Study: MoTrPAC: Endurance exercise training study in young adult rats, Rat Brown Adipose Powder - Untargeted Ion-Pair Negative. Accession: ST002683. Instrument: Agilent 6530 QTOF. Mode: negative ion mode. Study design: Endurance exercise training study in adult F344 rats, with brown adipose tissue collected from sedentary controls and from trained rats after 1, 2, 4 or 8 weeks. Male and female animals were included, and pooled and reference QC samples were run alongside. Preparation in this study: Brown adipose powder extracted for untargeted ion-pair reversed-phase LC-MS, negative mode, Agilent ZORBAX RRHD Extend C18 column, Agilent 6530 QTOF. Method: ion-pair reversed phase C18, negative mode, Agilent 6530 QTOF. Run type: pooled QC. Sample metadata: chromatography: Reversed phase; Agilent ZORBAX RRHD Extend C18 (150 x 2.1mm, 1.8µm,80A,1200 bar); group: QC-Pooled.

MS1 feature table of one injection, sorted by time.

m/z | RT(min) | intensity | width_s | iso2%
460.013 | 2.14 | 2.4e3 | 6 | -
338.056 | 2.16 | 8.0e3 | 11 | -
491.132 | 2.18 | 5.5e3 | 11 | -
356.029 | 2.18 | 3.8e3 | 11 | -
497.151 | 2.18 | 2.9e3 | 10 | -
513.114 | 2.18 | 2.3e3 | 9 | -
409.129 | 2.19 | 8.8e3 | 9 | -
530.189 | 2.19 | 7.1e3 | 8 | -
262.070 | 2.19 | 6.0e3 | 11 | -
405.105 | 2.19 | 3.0e3 | 7 | -
473.062 | 2.19 | 2.5e3 | 9 | -
399.100 | 2.19 | 2.4e3 | 9 | -
662.179 | 2.19 | 2.3e3 | 8 | -
289.184 | 2.21 | 7.8e3 | 7 | -
415.147 | 2.21 | 6.4e3 | 9 | -
562.205 | 2.21 | 6.1e3 | 9 | -
498.175 | 2.21 | 5.7e3 | 6 | 48
448.194 | 2.21 | 5.1e3 | 7 | -
189.097 | 2.21 | 5.0e3 | 9 | -
427.102 | 2.21 | 4.8e3 | 9 | -
136.107 | 2.21 | 4.7e3 | 8 | -
612.197 | 2.21 | 4.4e3 | 8 | -
633.279 | 2.21 | 4.4e3 | 6 | -
683.264 | 2.21 | 4.2e3 | 7 | -
639.298 | 2.21 | 4.0e3 | 6 | -
580.170 | 2.21 | 3.6e3 | 8 | -
392.152 | 2.21 | 3.0e3 | 8 | -
342.174 | 2.21 | 3.0e3 | 6 | -
429.098 | 2.21 | 2.9e3 | 9 | -
733.245 | 2.21 | 2.8e3 | 7 | -
327.062 | 2.21 | 2.7e3 | 9 | -
492.240 | 2.21 | 2.7e3 | 6 | -
465.146 | 2.21 | 2.7e3 | 6 | -
586.183 | 2.21 | 2.6e3 | 5 | -
457.180 | 2.21 | 2.6e3 | 8 | -
467.047 | 2.21 | 2.6e3 | 21 | -
532.196 | 2.21 | 2.3e3 | 5 | -
507.160 | 2.21 | 2.3e3 | 8 | -
620.121 | 2.21 | 2.3e3 | 20 | -
520.154 | 2.21 | 2.2e3 | 7 | -
480.202 | 2.23 | 9.4e3 | 7 | -
486.221 | 2.23 | 8.8e3 | 7 | -
304.103 | 2.23 | 8.0e3 | 12 | -
430.223 | 2.23 | 7.9e3 | 7 | -
436.242 | 2.23 | 7.9e3 | 7 | -
354.082 | 2.23 | 5.5e3 | 9 | -
339.163 | 2.23 | 4.5e3 | 8 | -
451.164 | 2.23 | 3.4e3 | 10 | -
651.250 | 2.23 | 3.3e3 | 7 | -
469.135 | 2.23 | 3.0e3 | 11 | -
250.951 | 2.23 | 2.8e3 | 9 | -
454.215 | 2.23 | 2.4e3 | 6 | -
501.144 | 2.23 | 2.4e3 | 6 | -
361.141 | 2.23 | 2.4e3 | 8 | -
657.270 | 2.23 | 2.3e3 | 5 | -
568.223 | 2.24 | 4.2e3 | 7 | -
509.106 | 2.24 | 2.6e3 | 10 | -
689.281 | 2.24 | 2.6e3 | 7 | -
386.107 | 2.24 | 2.5e3 | 12 | -
108.021 | 2.24 | 2.3e3 | 8 | -
644.208 | 2.24 | 2.3e3 | 9 | -
250.953 | 2.24 | 2.3e3 | 10 | -
310.122 | 2.24 | 2.3e3 | 6 | -
460.122 | 2.24 | 2.2e3 | 7 | -
551.137 | 2.26 | 3.3e3 | 9 | -
325.041 | 2.28 | 7.2e3 | 9 | -
236.003 | 2.28 | 3.2e3 | 12 | -
549.048 | 2.28 | 2.4e3 | 11 | -
398.061 | 2.29 | 2.9e3 | 12 | -
326.988 | 2.29 | 2.8e3 | 13 | -
380.090 | 2.29 | 2.5e3 | 12 | -
558.967 | 2.31 | 2.2e3 | 4 | -
638.978 | 2.31 | 2.2e3 | 5 | -
458.103 | 2.33 | 3.9e3 | 16 | -
376.098 | 2.34 | 7.5e3 | 25 | -
547.149 | 2.34 | 2.9e3 | 14 | -
705.133 | 2.34 | 2.4e3 | 13 | -
213.093 | 2.34 | 2.3e3 | 22 | -
539.016 | 2.34 | 2.2e3 | 14 | -
523.157 | 2.36 | 9.6e3 | 13 | -
541.129 | 2.36 | 7.6e3 | 13 | -
676.233 | 2.36 | 5.2e3 | 12 | -
517.040 | 2.36 | 4.3e3 | 12 | -
218.111 | 2.36 | 4.3e3 | 12 | -
464.038 | 2.36 | 3.7e3 | 25 | -
499.068 | 2.36 | 3.3e3 | 15 | -
453.085 | 2.36 | 2.9e3 | 21 | -
505.086 | 2.36 | 2.6e3 | 13 | -
776.210 | 2.36 | 2.5e3 | 10 | -
612.202 | 2.38 | 8.7e3 | 9 | 49
465.145 | 2.38 | 5.0e3 | 12 | -
747.306 | 2.38 | 4.8e3 | 9 | -
595.232 | 2.38 | 3.3e3 | 9 | -
432.031 | 2.38 | 3.0e3 | 8 | -
700.228 | 2.38 | 2.8e3 | 9 | -
375.121 | 2.38 | 2.8e3 | 8 | -
528.198 | 2.38 | 2.6e3 | 8 | -
299.138 | 2.38 | 2.6e3 | 7 | -
682.255 | 2.38 | 2.5e3 | 12 | -
670.115 | 2.38 | 2.5e3 | 14 | -
418.068 | 2.38 | 2.4e3 | 7 | -
918.356 | 2.38 | 2.3e3 | 6 | -
665.303 | 2.39 | 9.9e3 | 8 | -
454.216 | 2.39 | 9.7e3 | 7 | -
607.293 | 2.39 | 9.5e3 | 7 | -
423.083 | 2.39 | 8.4e3 | 9 | -
683.275 | 2.39 | 7.4e3 | 7 | 66
136.108 | 2.39 | 7.4e3 | 8 | -
383.143 | 2.39 | 5.8e3 | 7 | -
435.037 | 2.39 | 5.6e3 | 8 | 45
561.171 | 2.39 | 5.0e3 | 9 | -
310.151 | 2.39 | 4.9e3 | 9 | -
461.122 | 2.39 | 4.9e3 | 11 | -
246.029 | 2.39 | 4.5e3 | 24 | -
456.213 | 2.39 | 4.3e3 | 5 | -
558.163 | 2.39 | 4.0e3 | 6 | -
453.200 | 2.39 | 3.8e3 | 4 | -
741.193 | 2.39 | 3.7e3 | 6 | -
824.399 | 2.39 | 3.5e3 | 6 | -
317.102 | 2.39 | 3.4e3 | 10 | -
606.276 | 2.39 | 3.4e3 | 8 | -
659.285 | 2.39 | 3.2e3 | 8 | -
288.181 | 2.39 | 3.2e3 | 8 | -
448.280 | 2.39 | 3.2e3 | 6 | -
913.446 | 2.39 | 3.1e3 | 4 | -
456.120 | 2.39 | 3.0e3 | 8 | -
295.204 | 2.39 | 2.9e3 | 5 | -
538.216 | 2.39 | 2.9e3 | 8 | -
696.276 | 2.39 | 2.8e3 | 8 | -
445.192 | 2.39 | 2.8e3 | 5 | -
441.258 | 2.39 | 2.7e3 | 5 | -
601.357 | 2.39 | 2.6e3 | 5 | -
771.298 | 2.39 | 2.6e3 | 7 | -
762.368 | 2.39 | 2.5e3 | 4 | -
563.167 | 2.39 | 2.5e3 | 6 | -
842.372 | 2.39 | 2.5e3 | 6 | -
901.406 | 2.39 | 2.5e3 | 4 | -
463.141 | 2.39 | 2.4e3 | 8 | -
441.055 | 2.39 | 2.4e3 | 6 | -
535.204 | 2.39 | 2.4e3 | 8 | -
747.211 | 2.39 | 2.3e3 | 6 | -
604.080 | 2.39 | 2.3e3 | 8 | -
447.172 | 2.41 | 1.0e4 | 12 | -
132.924 | 2.41 | 1.0e4 | 15 | -
306.051 | 2.41 | 9.8e3 | 14 | 35
736.376 | 2.41 | 9.2e3 | 7 | -
595.338 | 2.41 | 8.8e3 | 7 | -
114.934 | 2.41 | 8.7e3 | 15 | -
742.396 | 2.41 | 7.9e3 | 7 | -
536.219 | 2.41 | 7.4e3 | 7 | -
671.323 | 2.41 | 7.2e3 | 8 | -
754.349 | 2.41 | 7.1e3 | 8 | 53
588.114 | 2.41 | 7.0e3 | 8 | 52
270.005 | 2.41 | 6.4e3 | 11 | -
215.065 | 2.41 | 6.2e3 | 10 | -
570.142 | 2.41 | 5.9e3 | 9 | -
689.295 | 2.41 | 5.6e3 | 8 | 36
524.264 | 2.41 | 5.4e3 | 9 | -
760.369 | 2.41 | 5.2e3 | 6 | -
549.216 | 2.41 | 4.7e3 | 9 | -
277.084 | 2.41 | 4.6e3 | 9 | -
115.921 | 2.41 | 4.6e3 | 16 | -
613.312 | 2.41 | 4.5e3 | 5 | -
836.352 | 2.41 | 4.4e3 | 7 | 54
765.279 | 2.41 | 4.4e3 | 9 | -
907.426 | 2.41 | 4.2e3 | 5 | -
748.414 | 2.41 | 4.2e3 | 6 | -
110.025 | 2.41 | 4.1e3 | 14 | -
889.454 | 2.41 | 4.0e3 | 5 | -
588.211 | 2.41 | 4.0e3 | 10 | -
677.253 | 2.41 | 3.7e3 | 8 | -
753.328 | 2.41 | 3.6e3 | 7 | -
609.290 | 2.41 | 3.6e3 | 5 | -
748.326 | 2.41 | 3.5e3 | 5 | -
303.044 | 2.41 | 3.4e3 | 11 | -
895.473 | 2.41 | 3.4e3 | 5 | -
714.247 | 2.41 | 3.2e3 | 7 | -
605.285 | 2.41 | 3.0e3 | 6 | -
487.089 | 2.41 | 2.6e3 | 10 | -
567.191 | 2.41 | 2.6e3 | 7 | -
830.334 | 2.41 | 2.6e3 | 5 | -
894.267 | 2.41 | 2.5e3 | 4 | -
702.292 | 2.41 | 2.5e3 | 7 | -
643.173 | 2.41 | 2.5e3 | 11 | -
588.317 | 2.41 | 2.5e3 | 5 | -
900.381 | 2.41 | 2.5e3 | 6 | -
758.360 | 2.41 | 2.5e3 | 5 | -
534.213 | 2.41 | 2.4e3 | 6 | -
385.141 | 2.41 | 2.4e3 | 8 | -
576.283 | 2.41 | 2.4e3 | 4 | -
609.194 | 2.41 | 2.3e3 | 6 | -
720.265 | 2.41 | 2.2e3 | 5 | -
99.926 | 2.43 | 1.2e4 | 18 | -
594.230 | 2.43 | 9.2e3 | 10 | -
417.066 | 2.43 | 7.8e3 | 12 | -
100.933 | 2.43 | 6.2e3 | 14 | -
576.160 | 2.43 | 5.1e3 | 9 | -
694.206 | 2.43 | 4.5e3 | 10 | -
818.380 | 2.43 | 4.3e3 | 7 | -
606.184 | 2.43 | 3.9e3 | 5 | 57
759.261 | 2.43 | 3.8e3 | 7 | -
618.222 | 2.43 | 3.6e3 | 9 | -
543.127 | 2.43 | 3.5e3 | 11 | -
688.187 | 2.43 | 3.2e3 | 11 | -
380.132 | 2.43 | 3.2e3 | 7 | -
677.341 | 2.43 | 3.1e3 | 7 | -
592.127 | 2.43 | 2.8e3 | 8 | -
741.287 | 2.43 | 2.7e3 | 7 | -
670.215 | 2.43 | 2.7e3 | 13 | -
841.262 | 2.43 | 2.7e3 | 8 | -
432.073 | 2.43 | 2.4e3 | 10 | -
555.234 | 2.43 | 2.3e3 | 6 | -
582.177 | 2.43 | 2.2e3 | 8 | -
459.125 | 2.44 | 1.2e4 | 11 | -
294.095 | 2.44 | 8.3e3 | 23 | -
600.250 | 2.44 | 6.3e3 | 12 | -
371.188 | 2.44 | 5.4e3 | 10 | -
529.176 | 2.44 | 4.4e3 | 16 | -
617.113 | 2.44 | 4.1e3 | 22 | -
535.110 | 2.44 | 4.0e3 | 12 | -
517.139 | 2.44 | 4.0e3 | 19 | -
368.077 | 2.44 | 3.8e3 | 11 | -
599.141 | 2.44 | 3.0e3 | 23 | -
770.189 | 2.44 | 2.9e3 | 11 | -
625.198 | 2.44 | 2.8e3 | 11 | -
402.159 | 2.44 | 2.7e3 | 9 | -
696.206 | 2.44 | 2.4e3 | 18 | -
847.286 | 2.44 | 2.4e3 | 8 | -
619.113 | 2.44 | 2.3e3 | 13 | -
388.052 | 2.46 | 8.0e3 | 25 | 40
623.133 | 2.46 | 5.3e3 | 13 | -
605.159 | 2.46 | 4.6e3 | 17 | -
118.929 | 2.46 | 3.9e3 | 17 | -
442.156 | 2.46 | 3.8e3 | 13 | -
472.053 | 2.46 | 3.8e3 | 19 | -
303.944 | 2.46 | 3.6e3 | 11 | -
478.142 | 2.46 | 3.6e3 | 13 | -
345.991 | 2.46 | 3.3e3 | 15 | -
699.116 | 2.46 | 2.9e3 | 17 | -
652.147 | 2.46 | 2.7e3 | 11 | -
705.134 | 2.46 | 2.6e3 | 7 | -
523.058 | 2.46 | 2.6e3 | 10 | -
625.132 | 2.46 | 2.4e3 | 13 | -
524.159 | 2.46 | 2.4e3 | 20 | -
631.218 | 2.46 | 2.3e3 | 7 | -
512.082 | 2.48 | 3.3e3 | 9 | -
610.072 | 2.48 | 3.2e3 | 8 | -
554.128 | 2.48 | 3.1e3 | 7 | -
61.989 | 2.48 | 2.5e3 | 25 | -
200.056 | 2.48 | 2.3e3 | 12 | -
359.003 | 2.49 | 1.2e4 | 9 | 107
452.083 | 2.49 | 9.1e3 | 26 | -
470.055 | 2.49 | 6.9e3 | 26 | -
552.060 | 2.49 | 5.3e3 | 9 | -
487.131 | 2.49 | 5.2e3 | 12 | -
546.040 | 2.49 | 5.0e3 | 10 | -
446.066 | 2.49 | 4.1e3 | 26 | -
528.069 | 2.49 | 3.8e3 | 9 | -
472.125 | 2.49 | 3.5e3 | 7 | -
548.036 | 2.49 | 2.8e3 | 10 | -
506.024 | 2.49 | 2.6e3 | 7 | -
367.973 | 2.49 | 2.6e3 | 7 | -
616.085 | 2.49 | 2.5e3 | 8 | -
634.062 | 2.49 | 2.5e3 | 9 | -
131.915 | 2.49 | 2.4e3 | 15 | -
325.065 | 2.51 | 9.8e3 | 10 | -
441.007 | 2.51 | 5.7e3 | 8 | -
534.084 | 2.51 | 5.1e3 | 10 | -
628.044 | 2.51 | 4.2e3 | 11 | -
111.020 | 2.51 | 3.6e3 | 17 | -
407.068 | 2.51 | 2.9e3 | 8 | -
143.991 | 2.51 | 2.9e3 | 26 | -
467.950 | 2.51 | 2.6e3 | 12 | -
554.056 | 2.51 | 2.6e3 | 9 | -
382.981 | 2.51 | 2.6e3 | 8 | -
710.048 | 2.51 | 2.4e3 | 10 | -
576.102 | 2.51 | 2.3e3 | 6 | -
287.161 | 2.51 | 2.3e3 | 6 | -
488.052 | 2.51 | 2.3e3 | 7 | -
423.031 | 2.53 | 4.3e3 | 7 | -
505.031 | 2.53 | 3.7e3 | 5 | -
443.002 | 2.53 | 2.8e3 | 4 | -
416.017 | 2.53 | 2.8e3 | 9 | -
401.051 | 2.54 | 4.6e3 | 8 | -
523.008 | 2.54 | 2.4e3 | 6 | -
236.972 | 2.56 | 7.5e3 | 31 | -
291.989 | 2.56 | 3.8e3 | 29 | -
382.012 | 2.56 | 2.2e3 | 15 | -
392.965 | 2.58 | 7.9e3 | 20 | -
316.979 | 2.58 | 6.6e3 | 75 | 52
558.966 | 2.58 | 4.3e3 | 18 | 34
545.014 | 2.58 | 4.2e3 | 16 | -
574.948 | 2.58 | 4.1e3 | 25 | -
656.949 | 2.58 | 3.8e3 | 17 | -
267.935 | 2.58 | 2.6e3 | 24 | -
658.942 | 2.58 | 2.5e3 | 15 | -
531.980 | 2.58 | 2.4e3 | 14 | -
398.982 | 2.59 | 1.0e4 | 29 | -
232.869 | 2.59 | 5.1e3 | 73 | -
638.972 | 2.59 | 4.9e3 | 17 | -
640.966 | 2.59 | 3.3e3 | 15 | -
492.948 | 2.59 | 2.9e3 | 18 | -
720.972 | 2.59 | 2.8e3 | 13 | -
429.950 | 2.59 | 2.8e3 | 18 | -
714.957 | 2.59 | 2.6e3 | 17 | -
410.940 | 2.59 | 2.4e3 | 13 | -
480.985 | 2.61 | 9.5e3 | 19 | -
474.968 | 2.61 | 9.0e3 | 20 | 44
374.993 | 2.61 | 8.5e3 | 21 | -
158.939 | 2.61 | 8.2e3 | 36 | -
538.998 | 2.61 | 6.9e3 | 17 | -
400.979 | 2.61 | 4.3e3 | 31 | -
580.984 | 2.61 | 4.1e3 | 17 | -
249.979 | 2.61 | 2.8e3 | 29 | -
223.020 | 2.61 | 2.4e3 | 16 | -
732.934 | 2.61 | 2.4e3 | 17 | -
518.950 | 2.61 | 2.4e3 | 21 | -
662.990 | 2.61 | 2.4e3 | 14 | -
627.019 | 2.61 | 2.2e3 | 13 | -
556.971 | 2.63 | 9.1e3 | 16 | -
394.962 | 2.63 | 3.4e3 | 21 | -
576.940 | 2.63 | 3.3e3 | 19 | -
532.923 | 2.63 | 3.2e3 | 18 | -
387.026 | 2.63 | 3.0e3 | 18 | -
592.937 | 2.63 | 2.9e3 | 17 | -
614.925 | 2.63 | 2.6e3 | 16 | -
674.943 | 2.63 | 2.6e3 | 14 | -
396.981 | 2.63 | 2.5e3 | 11 | -
463.012 | 2.64 | 1.0e4 | 17 | -
456.995 | 2.64 | 8.2e3 | 17 | -
498.982 | 2.64 | 4.9e3 | 21 | -
422.998 | 2.64 | 4.6e3 | 21 | -
296.900 | 2.64 | 4.2e3 | 15 | -
434.951 | 2.64 | 4.1e3 | 30 | -
562.987 | 2.64 | 4.0e3 | 15 | -
621.000 | 2.64 | 4.0e3 | 13 | -
511.950 | 2.64 | 3.7e3 | 20 | -
482.982 | 2.64 | 3.7e3 | 19 | -
505.000 | 2.64 | 3.3e3 | 20 | -
378.904 | 2.64 | 3.1e3 | 15 | -
494.938 | 2.64 | 2.7e3 | 25 | -
680.959 | 2.64 | 2.6e3 | 16 | -
650.929 | 2.64 | 2.2e3 | 16 | 92
516.954 | 2.66 | 5.8e3 | 21 | -
416.978 | 2.66 | 5.0e3 | 19 | -
598.956 | 2.66 | 3.2e3 | 21 | -
529.924 | 2.66 | 3.1e3 | 18 | -
510.935 | 2.66 | 3.0e3 | 23 | -
435.965 | 2.66 | 2.6e3 | 17 | -
390.862 | 2.66 | 2.5e3 | 24 | -
460.909 | 2.66 | 2.2e3 | 12 | -
447.921 | 2.68 | 2.8e3 | 25 | -
632.955 | 2.68 | 2.7e3 | 17 | 78
550.890 | 2.68 | 2.6e3 | 26 | -
396.875 | 2.69 | 3.2e3 | 17 | -
554.874 | 2.69 | 2.6e3 | 13 | -
552.887 | 2.69 | 2.4e3 | 24 | -
450.923 | 2.71 | 2.7e3 | 32 | -
314.872 | 2.71 | 2.4e3 | 19 | -
173.013 | 2.71 | 2.2e3 | 18 | -
352.947 | 2.78 | 3.0e3 | 70 | -
432.954 | 2.79 | 2.2e3 | 13 | -
210.921 | 2.81 | 2.3e3 | 20 | -
492.942 | 2.91 | 2.4e3 | 8 | -
129.061 | 3.01 | 8.3e3 | 11 | -
287.050 | 3.03 | 4.2e3 | 10 | -
327.004 | 3.04 | 2.8e3 | 11 | -
409.008 | 3.04 | 2.5e3 | 12 | -
305.023 | 3.06 | 5.3e3 | 14 | -
369.052 | 3.06 | 2.6e3 | 11 | -
387.118 | 3.09 | 5.3e3 | 8 | -
290.001 | 3.09 | 2.3e3 | 4 | -
216.854 | 3.16 | 1.2e4 | 75 | -
358.946 | 3.16 | 3.0e3 | 24 | -
276.941 | 3.18 | 3.5e3 | 23 | -
368.923 | 3.19 | 2.5e3 | 71 | -
534.922 | 3.24 | 3.5e3 | 37 | -
440.964 | 3.24 | 2.8e3 | 23 | -
576.935 | 3.26 | 2.5e3 | 31 | -
217.854 | 3.28 | 3.1e3 | 76 | -
334.977 | 3.28 | 2.9e3 | 33 | -
410.938 | 3.29 | 2.7e3 | 42 | -
492.943 | 3.33 | 2.4e3 | 31 | -
390.860 | 3.33 | 2.3e3 | 33 | -
540.972 | 3.36 | 2.7e3 | 16 | -
340.994 | 3.38 | 4.5e3 | 35 | -
429.949 | 3.43 | 3.4e3 | 38 | -
232.976 | 3.48 | 2.2e3 | 29 | -
435.964 | 3.49 | 2.8e3 | 21 | -
518.951 | 3.51 | 2.7e3 | 35 | -
440.968 | 3.53 | 2.5e3 | 18 | -
494.936 | 3.54 | 2.4e3 | 34 | -
434.950 | 3.56 | 4.6e3 | 37 | -
447.920 | 3.58 | 2.9e3 | 36 | -
412.933 | 3.58 | 2.7e3 | 43 | -
249.978 | 3.59 | 5.9e3 | 29 | -
511.951 | 3.59 | 2.7e3 | 35 | -
531.918 | 3.59 | 2.2e3 | 19 | -
574.952 | 3.61 | 3.3e3 | 11 | -
189.957 | 3.63 | 2.8e3 | 40 | -
